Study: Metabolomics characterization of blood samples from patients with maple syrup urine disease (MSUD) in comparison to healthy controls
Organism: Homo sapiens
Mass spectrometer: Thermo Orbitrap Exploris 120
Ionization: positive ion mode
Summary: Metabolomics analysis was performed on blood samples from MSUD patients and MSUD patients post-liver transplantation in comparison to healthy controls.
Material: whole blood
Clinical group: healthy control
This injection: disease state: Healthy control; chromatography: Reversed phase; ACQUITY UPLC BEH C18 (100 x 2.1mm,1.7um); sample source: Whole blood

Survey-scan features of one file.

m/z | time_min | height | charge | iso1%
299.0876 | 0.92 | 1.1e5 | - | -
293.1153 | 0.92 | 1.1e5 | - | -
300.1209 | 0.92 | 1.1e5 | - | -
278.5724 | 0.93 | 5.5e5 | 2 | 20
160.1332 | 0.93 | 2.2e5 | - | -
342.6016 | 0.93 | 1.6e5 | - | -
441.1537 | 0.93 | 1.3e5 | - | -
295.0776 | 0.93 | 1.1e5 | - | -
293.1120 | 0.93 | 1.2e5 | - | -
166.0532 | 0.93 | 8.4e5 | 1 | 7
470.1440 | 0.93 | 4.6e5 | 1 | 17
238.0710 | 0.93 | 3.2e5 | 1 | 18
226.0711 | 0.93 | 1.2e5 | - | -
314.0846 | 0.94 | 5.5e5 | - | -
256.0816 | 0.94 | 2.8e5 | - | -
619.1225 | 0.94 | 1.7e5 | - | -
330.0585 | 0.94 | 1.5e5 | - | -
246.9773 | 0.94 | 1.3e5 | - | -
315.0919 | 0.94 | 1.1e5 | - | -
190.0822 | 0.94 | 9.8e4 | - | -
259.0925 | 0.94 | 6.2e5 | 1 | 11
276.1013 | 0.94 | 4.6e5 | - | -
475.0520 | 0.94 | 2.5e5 | 1 | 21
143.5392 | 0.94 | 1.5e5 | - | -
231.9750 | 0.94 | 1.1e5 | - | -
248.1493 | 0.95 | 1.1e6 | 1 | 12
379.1282 | 0.95 | 4.0e5 | 1 | 14
84.0445 | 0.95 | 4.0e5 | - | -
134.5340 | 0.95 | 2.0e5 | - | -
152.0318 | 0.95 | 1.7e5 | - | -
232.0128 | 0.95 | 1.5e5 | - | -
229.9746 | 0.95 | 1.1e5 | - | -
187.0713 | 0.95 | 9.7e4 | - | -
162.0583 | 0.95 | 1.6e5 | - | -
217.1183 | 0.95 | 1.3e5 | - | -
190.1437 | 0.95 | 1.2e5 | - | -
201.1598 | 0.95 | 9.6e4 | - | -
148.0969 | 0.96 | 3.0e5 | - | -
132.0656 | 0.96 | 1.2e5 | - | -
315.0675 | 0.96 | 1.2e5 | - | -
306.7473 | 0.96 | 1.0e5 | - | -
381.9861 | 0.96 | 2.4e5 | - | -
351.0588 | 0.97 | 3.5e5 | 1 | 13
162.0761 | 0.97 | 2.7e5 | - | -
73.0284 | 0.97 | 2.5e5 | - | -
247.0925 | 0.97 | 1.1e5 | - | -
199.0825 | 0.97 | 1.0e5 | - | -
170.0653 | 0.97 | 3.3e5 | 2 | 18
114.0551 | 0.97 | 1.6e5 | - | -
74.0964 | 0.98 | 1.1e6 | - | -
385.1289 | 0.98 | 3.6e5 | - | -
233.1132 | 0.98 | 1.5e5 | - | -
288.9485 | 0.98 | 1.4e5 | - | -
638.1001 | 0.98 | 1.0e5 | - | -
193.0680 | 0.98 | 8.2e5 | 2 | 18
425.1057 | 0.98 | 1.5e5 | - | -
362.9853 | 0.98 | 1.1e5 | - | -
172.9563 | 0.98 | 1.1e5 | - | -
367.9914 | 0.98 | 1.6e5 | - | -
73.2748 | 0.98 | 9.6e4 | - | -
166.0261 | 0.99 | 1.4e5 | - | -
266.9666 | 0.99 | 1.0e6 | - | -
424.1021 | 0.99 | 9.0e5 | - | -
100.5102 | 0.99 | 7.0e5 | - | -
219.1339 | 0.99 | 2.3e5 | - | -
230.1136 | 0.99 | 1.4e5 | - | -
206.0482 | 0.99 | 1.1e5 | - | -
82.5371 | 1.00 | 9.1e5 | - | -
100.0114 | 1.00 | 3.7e5 | - | -
175.0313 | 1.00 | 3.0e5 | - | -
224.0765 | 1.00 | 2.5e5 | - | -
89.5068 | 1.00 | 2.5e5 | - | -
112.0182 | 1.00 | 1.5e5 | - | -
166.0724 | 1.00 | 1.3e5 | - | -
171.0764 | 1.00 | 5.1e5 | 1 | 9
113.0348 | 1.00 | 2.4e5 | - | -
245.0768 | 1.00 | 1.4e5 | - | -
118.0864 | 1.01 | 8.8e5 | - | -
236.9302 | 1.01 | 8.5e5 | - | -
181.0529 | 1.01 | 1.7e5 | - | -
81.5206 | 1.01 | 5.0e5 | - | -
136.0758 | 1.02 | 1.3e6 | - | -
98.5122 | 1.02 | 1.0e6 | - | -
70.0125 | 1.02 | 5.2e5 | - | -
306.0759 | 1.02 | 2.9e5 | - | -
315.0685 | 1.02 | 1.2e5 | - | -
147.0441 | 1.02 | 1.2e6 | - | -
118.1228 | 1.02 | 1.6e5 | - | -
199.9881 | 1.02 | 1.2e5 | - | -
213.1234 | 1.02 | 5.2e5 | - | -
68.1292 | 1.02 | 3.6e5 | - | -
527.0835 | 1.02 | 3.6e5 | 1 | 24
204.0631 | 1.02 | 2.7e5 | - | -
473.1769 | 1.02 | 2.1e5 | - | -
448.0407 | 1.02 | 2.0e5 | - | -
293.0897 | 1.02 | 1.9e5 | - | -
171.9930 | 1.02 | 1.5e5 | - | -
266.0337 | 1.02 | 1.5e5 | - | -
522.0773 | 1.02 | 1.4e5 | - | -
71.0290 | 1.02 | 1.3e5 | - | -
